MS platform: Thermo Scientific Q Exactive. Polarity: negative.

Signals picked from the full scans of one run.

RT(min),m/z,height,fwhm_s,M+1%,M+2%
4.24,223.028,8.3e4,20,-,-
4.24,108.045,8.0e4,15,-,-
4.24,106.041,8.0e4,9,-,-
4.24,381.192,7.7e4,9,-,-
4.24,156.066,6.8e4,9,-,-
4.24,196.025,6.4e4,21,-,-
4.24,84.009,6.3e4,15,-,-
4.24,289.102,6.0e4,6,-,-
4.24,331.093,6.0e4,12,-,-
4.24,97.965,5.6e4,7,-,-
4.24,160.043,5.4e4,7,-,-
4.24,248.033,4.3e4,6,-,-
4.24,137.940,4.1e4,15,-,-
4.26,115.040,3.9e5,19,-,-
4.26,131.037,2.6e5,7,-,-
4.26,173.072,2.4e5,10,-,-
4.26,329.152,2.3e5,9,16,33
4.26,92.050,2.1e5,7,-,-
4.26,281.041,2.0e5,7,-,-
4.26,118.066,2.0e5,7,-,-
4.26,131.069,1.9e5,9,-,-
4.26,165.055,1.8e5,9,-,-
4.26,92.928,1.8e5,9,-,-
4.26,118.030,1.7e5,53,-,-
4.26,256.019,1.3e5,6,-,-
4.26,119.947,1.2e5,10,-,-
4.26,94.925,1.1e5,9,-,-
4.26,101.056,8.6e4,20,-,-
4.26,167.020,8.3e4,10,-,-
4.26,128.999,8.1e4,6,-,-
4.26,145.053,7.7e4,7,-,-
4.26,150.002,7.0e4,108,-,-
4.26,131.050,6.9e4,6,-,-
4.26,158.028,5.3e4,13,-,-
4.26,241.181,4.9e4,6,-,-
4.26,144.100,4.8e4,19,-,-
4.26,240.028,4.4e4,7,-,-
4.26,185.039,4.3e4,7,-,-
4.28,229.044,4.6e5,6,-,-
4.28,93.034,3.9e5,9,-,-
4.28,128.072,3.2e5,7,7,-
4.28,155.082,3.2e5,7,-,-
4.28,162.019,3.1e5,9,-,-
4.28,165.019,2.9e5,12,-,-
4.28,271.228,1.9e5,7,-,-
4.28,84.020,1.7e5,9,-,-
4.28,299.259,1.2e5,9,-,-
4.28,227.028,1.0e5,6,-,-
4.28,213.149,9.9e4,7,-,-
4.28,141.092,9.4e4,9,-,-
4.28,217.042,8.5e4,6,-,-
4.28,168.030,7.7e4,23,-,-
4.28,349.086,7.7e4,6,-,-
4.28,96.970,7.4e4,9,-,-
4.28,155.108,6.9e4,12,-,-
4.28,122.976,6.4e4,50,-,-
4.28,112.040,5.8e4,13,-,-
4.28,163.015,5.4e4,10,-,-
4.28,113.024,4.7e4,81,-,-
4.31,146.025,3.9e5,126,10,-
4.31,235.181,3.6e5,6,-,-
4.31,171.102,3.5e5,7,-,-
4.31,183.041,3.3e5,6,-,-
4.31,98.025,2.2e5,83,-,-
4.31,255.171,2.0e5,6,-,-
4.31,233.002,1.9e5,6,-,-
4.31,185.118,1.2e5,7,-,-
4.31,161.035,1.1e5,15,-,-
4.31,167.035,1.0e5,25,-,-
4.31,199.134,1.0e5,7,-,-
4.31,189.067,8.2e4,16,-,-
4.31,94.030,7.5e4,96,-,-
4.31,127.076,7.1e4,10,-,-
4.31,117.054,7.0e4,7,-,-
4.31,201.113,6.9e4,6,-,-
4.31,255.053,6.8e4,10,-,-
4.31,176.035,6.5e4,10,-,-
4.31,178.051,6.3e4,9,-,-
4.31,187.097,6.2e4,7,-,-
4.31,203.046,5.5e4,9,-,-
4.31,211.134,5.5e4,12,-,-
4.31,183.102,5.3e4,16,-,-
4.31,113.061,5.2e4,10,-,-
4.31,311.223,4.8e4,7,-,-
4.31,192.030,4.3e4,18,-,-
4.33,279.098,4.3e5,6,-,-
4.33,156.030,4.2e5,6,-,-
4.33,766.539,4.1e5,6,46,-
4.33,267.090,4.1e5,7,11,-
4.33,184.051,3.4e5,12,-,-
4.33,85.029,3.1e5,25,-,-
4.33,184.061,2.8e5,6,-,-
4.33,154.051,2.5e5,7,-,-
4.33,218.093,1.9e5,20,12,-
4.33,150.056,1.8e5,7,-,-
4.33,112.985,1.7e5,150,-,-
4.33,140.035,1.5e5,6,-,-
4.33,324.135,1.5e5,7,-,-
4.33,215.015,1.5e5,16,-,-
4.33,762.508,1.4e5,4,-,-
4.33,738.507,1.4e5,4,-,-
4.33,170.046,1.3e5,6,-,-
4.33,790.538,1.2e5,6,-,-
4.33,157.087,9.6e4,93,-,-
4.33,764.524,8.9e4,4,-,-
4.33,124.040,8.8e4,9,-,-
4.33,313.094,8.1e4,6,-,-
4.33,122.025,7.5e4,23,-,-
4.33,71.013,7.4e4,119,-,-
4.33,196.061,7.2e4,4,-,-
4.33,185.035,6.6e4,7,-,-
4.33,178.014,6.4e4,25,-,-
4.33,217.012,5.9e4,10,-,-
4.33,125.035,5.6e4,6,-,-
4.33,171.066,5.2e4,34,-,-
4.33,186.067,4.9e4,6,-,-
4.33,126.019,4.6e4,12,-,-
4.33,277.156,4.5e4,7,-,-
4.33,128.035,4.5e4,87,-,-
4.33,742.539,4.2e4,7,-,-
4.33,138.056,4.1e4,15,-,-
4.33,137.035,4.1e4,45,-,-
4.33,200.056,4.0e4,4,-,-
4.36,183.066,2.4e5,36,9,-
4.36,165.078,2.0e5,9,-,-
4.36,263.115,1.3e5,6,-,-
4.36,261.034,8.5e4,7,-,-
4.36,137.083,7.4e4,7,-,-
4.36,100.040,5.3e4,124,-,-
4.36,297.134,4.4e4,7,-,-
4.38,116.934,2.3e5,101,-,-
4.38,146.908,5.1e4,20,-,-
4.43,336.898,9.1e4,51,23,-
4.43,194.906,7.9e4,51,-,-
4.43,333.109,4.4e4,13,-,-
4.43,894.586,4.0e4,7,51,-
4.46,870.586,1.6e5,9,51,-
4.46,868.606,1.5e5,9,49,-
4.46,276.931,9.5e4,45,-,-
4.46,232.924,4.7e4,15,-,-
4.46,279.092,4.3e4,10,-,-
4.48,212.068,6.2e4,96,-,-
4.48,866.555,5.1e4,7,51,-
4.48,864.575,4.9e4,7,-,-
4.50,842.555,1.1e5,7,53,21
4.50,168.056,7.9e4,25,-,-
4.50,174.954,4.8e4,45,-,-
4.53,840.575,1.3e5,9,46,-
4.53,116.072,9.2e4,87,-,-
4.53,251.097,5.2e4,7,-,-
4.55,187.051,2.1e5,12,-,-
4.55,295.087,6.7e4,10,-,-
4.55,172.061,6.5e4,9,-,-
4.55,197.093,5.0e4,53,-,-
4.55,236.033,4.3e4,9,-,-
4.58,94.951,1.0e5,19,-,-
4.58,200.056,7.5e4,10,-,-
4.58,263.052,6.8e4,12,-,-
4.58,103.040,6.0e4,87,-,-
4.58,156.998,5.9e4,72,-,-
4.58,844.607,4.3e4,10,-,-
4.58,114.019,4.0e4,98,-,-
4.60,96.977,2.3e5,20,-,-
4.60,405.906,1.4e5,9,27,-
4.60,198.954,1.3e5,47,-,-
4.60,78.986,1.1e5,10,-,-
4.60,488.170,1.1e5,9,27,-
4.60,406.431,9.7e4,10,-,-
4.60,222.991,7.0e4,44,-,-
4.60,378.130,6.2e4,9,-,-
4.60,464.125,6.0e4,9,-,-
4.60,80.965,5.5e4,90,-,-
4.60,96.985,4.9e4,54,-,-
4.60,137.027,4.5e4,51,-,-
4.60,378.135,4.3e4,9,-,-
4.60,145.050,4.2e4,101,-,-
4.60,835.323,4.0e4,6,-,-
4.62,95.980,3.1e5,57,-,-
4.62,86.025,2.4e5,148,7,-
4.62,366.161,1.6e5,10,23,-
4.62,258.921,1.3e5,44,-,-
4.62,120.016,1.3e5,54,-,-
4.62,406.425,1.1e5,7,-,-
4.62,166.983,1.0e5,48,-,-
4.62,816.575,8.1e4,9,50,-
4.62,300.968,8.0e4,48,-,-
4.62,818.555,6.5e4,9,47,-
4.62,130.931,6.4e4,28,-,-
4.62,136.991,5.7e4,72,-,-
4.62,232.979,4.7e4,45,-,-
4.65,96.009,8.3e4,123,-,-
4.65,72.009,7.8e4,105,-,-
4.65,158.126,6.4e4,46,-,-
4.65,146.082,5.5e4,10,-,-
4.70,196.994,2.2e5,47,-,-
4.70,95.010,8.7e4,28,-,-
4.70,278.000,7.6e4,46,-,-
4.70,173.957,6.1e4,45,-,-
4.72,154.947,3.2e5,47,-,-
4.72,135.031,5.4e4,51,-,-
4.75,99.006,1.2e5,50,-,-
4.79,235.953,2.3e5,32,-,-
4.79,219.175,2.0e5,147,-,-
4.79,100.985,5.8e4,47,-,-
4.79,134.973,5.2e4,46,-,-
4.79,194.940,4.2e4,28,-,-
4.82,159.009,5.5e4,44,-,-
4.84,94.951,8.5e4,19,-,-
4.84,119.035,4.2e4,7,-,-
4.87,156.001,8.3e4,90,-,-
4.89,124.051,1.9e5,12,-,-
4.94,96.977,1.8e5,24,-,-
4.94,221.104,9.7e4,62,-,-
4.97,209.045,2.2e5,47,-,-
4.97,176.983,4.4e4,44,-,-
5.02,109.041,2.8e5,38,6,-
5.02,115.004,4.7e4,56,-,-
5.04,147.066,1.2e5,56,-,-
5.04,205.062,1.1e5,12,-,-
5.04,168.066,6.3e4,25,-,-
5.09,247.120,1.1e5,22,13,-
5.09,94.951,7.7e4,18,-,-
5.09,147.032,5.0e4,100,-,-
5.09,207.089,4.7e4,15,-,-
5.11,136.040,1.8e5,16,-,-
5.11,146.966,1.1e5,31,-,-
5.11,105.038,1.1e5,101,-,-
5.11,157.997,7.2e4,30,-,-
5.14,119.947,1.3e5,22,-,-
5.14,286.912,5.5e4,16,-,-
5.14,74.962,5.0e4,24,-,-
5.14,121.944,4.3e4,22,-,-
5.16,210.931,2.4e5,21,-,-
5.19,209.934,5.7e4,22,-,-
5.21,250.981,1.6e5,19,-,-
5.21,312.908,1.2e5,25,22,37
5.21,149.043,5.7e4,118,-,-
5.21,252.978,5.6e4,19,-,-
5.21,95.010,5.5e4,16,-,-
5.26,166.051,1.1e5,28,-,-
5.26,327.077,9.6e4,56,-,-
5.26,206.082,9.0e4,40,-,-
5.26,110.025,7.7e4,18,-,-
5.26,169.833,6.2e4,34,-,-
5.26,346.091,5.8e4,63,-,-
5.26,234.048,5.4e4,24,-,-
5.29,335.125,3.7e5,21,-,-
5.29,329.152,2.6e5,19,17,28
5.29,225.026,1.4e5,18,-,-
5.29,305.114,1.0e5,19,16,-
5.29,190.037,6.2e4,65,-,-
5.29,135.895,4.8e4,22,-,-
5.29,227.023,4.8e4,18,-,-
5.31,223.029,1.4e5,21,-,-
5.31,184.061,1.4e5,19,-,-
5.31,242.176,4.7e4,49,-,-
5.34,173.004,2.4e5,13,-,-
5.34,110.899,4.9e4,60,-,-
5.36,134.895,4.3e5,21,-,-
5.36,330.919,3.0e5,22,20,36
5.36,371.101,2.9e5,16,16,27
5.36,276.978,2.2e5,16,13,40
5.36,130.996,2.0e5,30,-,-
5.36,136.892,1.4e5,21,-,-
5.36,167.836,7.9e4,30,-,-
5.36,337.071,6.8e4,24,-,-
5.36,336.128,5.8e4,19,-,-
5.36,275.981,5.3e4,15,-,-
5.36,207.047,5.0e4,146,-,-
5.36,266.078,4.5e4,21,-,-
5.36,212.031,4.2e4,18,-,-
5.39,128.999,3.0e5,31,-,-
5.39,96.970,2.8e5,84,-,-
5.39,98.967,1.1e5,89,-,-
5.39,283.084,8.1e4,37,-,-
5.39,329.922,7.4e4,22,-,-
5.39,335.090,5.5e4,13,-,-
5.39,97.965,4.8e4,27,-,-
5.39,152.884,4.2e4,27,-,-
5.41,111.020,5.3e4,93,-,-
5.41,157.998,4.2e4,16,-,-
5.44,144.035,2.0e5,114,-,-
5.44,146.032,1.3e5,86,-,-
5.44,160.030,4.5e4,27,-,-
5.51,203.034,6.7e4,35,-,-
5.54,116.004,1.7e5,90,-,-
5.56,118.001,1.1e5,80,-,-
5.59,158.126,4.9e4,30,-,-
5.59,252.039,4.6e4,107,-,-
5.64,170.051,1.2e5,113,-,-
5.64,171.004,8.9e4,101,-,-
5.64,172.048,7.8e4,114,-,-
5.66,222.010,9.3e4,105,-,-
5.71,169.007,9.5e4,102,-,-
5.71,174.964,4.2e4,106,-,-
5.74,224.007,1.3e5,94,-,-
5.79,257.068,9.8e4,15,-,-
5.79,105.989,4.4e4,158,-,-
5.86,225.051,5.7e4,122,-,-
5.89,226.004,5.7e4,105,-,-
5.91,276.057,5.3e4,105,-,-
6.06,248.973,7.5e4,113,-,-
6.09,301.107,1.4e5,37,-,-
6.09,333.109,7.5e4,68,-,-
6.09,235.120,4.3e4,28,-,-
6.09,158.126,4.0e4,21,-,-
6.11,223.054,6.1e4,111,-,-
6.11,303.104,4.9e4,38,-,-
6.18,236.033,6.3e4,28,-,-
6.26,335.125,1.7e5,31,-,-
6.26,371.101,1.2e5,34,21,-
6.33,373.098,4.2e4,42,-,-
6.36,278.054,6.0e4,107,-,-
6.52,167.998,1.5e5,10,-,-
6.52,218.935,6.4e4,12,-,-
6.57,89.035,4.7e4,62,-,-
6.60,168.135,2.1e5,18,-,-
6.60,219.140,9.1e4,30,-,-
6.62,136.863,4.7e4,13,-,-
6.64,121.053,7.5e4,38,-,-
6.64,220.147,6.5e4,34,-,-
6.67,874.671,4.4e4,33,-,-
6.69,173.004,2.1e5,16,-,-
6.69,242.078,5.0e4,53,-,-
6.69,550.661,4.8e4,33,-,-
6.69,697.995,4.7e4,20,-,-
6.69,786.333,4.5e4,18,-,-
6.69,345.126,4.4e4,27,-,-
6.69,348.997,4.1e4,71,-,-
6.69,330.980,4.1e4,26,-,-
6.71,236.105,2.3e5,40,-,-
6.71,221.154,1.6e5,37,-,-
6.71,227.087,1.4e5,21,-,-
6.71,205.039,4.3e4,27,-,-
6.71,433.492,4.2e4,20,-,-
6.76,108.045,1.9e5,46,-,-
6.76,170.071,1.5e5,36,-,-
6.76,203.042,1.5e5,28,-,-
6.76,360.120,6.4e4,34,-,-
6.76,135.048,5.5e4,50,-,-
6.76,204.136,5.1e4,34,-,-
6.76,309.171,4.6e4,41,-,-
6.76,147.012,4.5e4,20,-,-
6.76,657.999,4.0e4,27,-,-
6.79,167.998,2.2e5,17,-,-
6.79,169.064,8.2e4,36,-,-
6.79,149.998,7.4e4,14,-,-
6.79,375.114,7.0e4,28,-,-
6.79,151.062,5.9e4,62,-,-
6.79,120.045,5.5e4,43,-,-
6.79,677.664,5.3e4,6,-,-
6.79,123.064,5.3e4,34,-,-
6.79,203.950,4.8e4,24,-,-
6.81,168.136,2.4e5,30,-,-
6.81,182.057,8.1e4,48,-,-
6.81,150.115,7.7e4,28,-,-
6.88,74.024,2.9e5,48,-,-
6.88,287.612,8.5e4,10,-,-
6.88,117.038,6.6e4,43,-,-
6.88,767.333,4.1e4,23,-,-
6.90,121.032,1.9e5,47,-,-
6.90,218.935,1.1e5,17,-,-
6.90,217.030,4.5e4,44,-,-
6.93,92.034,3.8e5,53,-,-
6.93,89.043,1.4e5,47,-,-
6.93,213.052,1.3e5,36,-,-
6.93,328.169,7.1e4,47,-,-
6.95,323.011,1.1e5,53,-,-
6.98,288.619,8.3e4,9,-,-
6.98,136.040,5.9e4,46,-,-
7.00,211.036,1.1e5,30,-,-
7.00,461.658,4.5e4,10,-,-
7.00,78.919,4.4e4,26,-,-
7.02,223.038,5.5e4,51,-,-
7.05,187.039,1.9e5,67,-,-
7.05,179.035,1.1e5,11,-,-
7.05,165.056,9.0e4,11,-,-
7.05,189.036,6.4e4,73,-,-
7.05,213.017,5.5e4,51,-,-
7.05,221.139,4.0e4,41,-,-
7.07,219.141,1.2e5,34,-,-
7.09,188.023,7.0e4,41,-,-
7.09,228.026,4.8e4,28,-,-
7.09,309.088,4.6e4,7,-,-
7.12,296.617,2.6e5,9,25,-
7.12,295.609,2.0e5,6,-,-
7.12,135.020,1.5e5,6,-,-
7.12,91.030,1.2e5,6,-,-
7.12,391.070,1.0e5,11,-,-
7.12,158.871,4.4e4,113,-,-
7.14,149.024,2.5e5,48,-,-
7.14,218.933,1.2e5,23,-,-
7.14,327.181,1.0e5,6,-,-
7.14,243.046,6.9e4,13,-,-
7.14,166.014,4.2e4,9,-,-
7.17,165.078,3.6e5,13,-,-
7.17,241.030,1.5e5,9,-,-
7.17,137.083,1.0e5,13,-,-
7.17,167.035,1.0e5,26,-,-
7.17,311.104,9.8e4,6,-,-
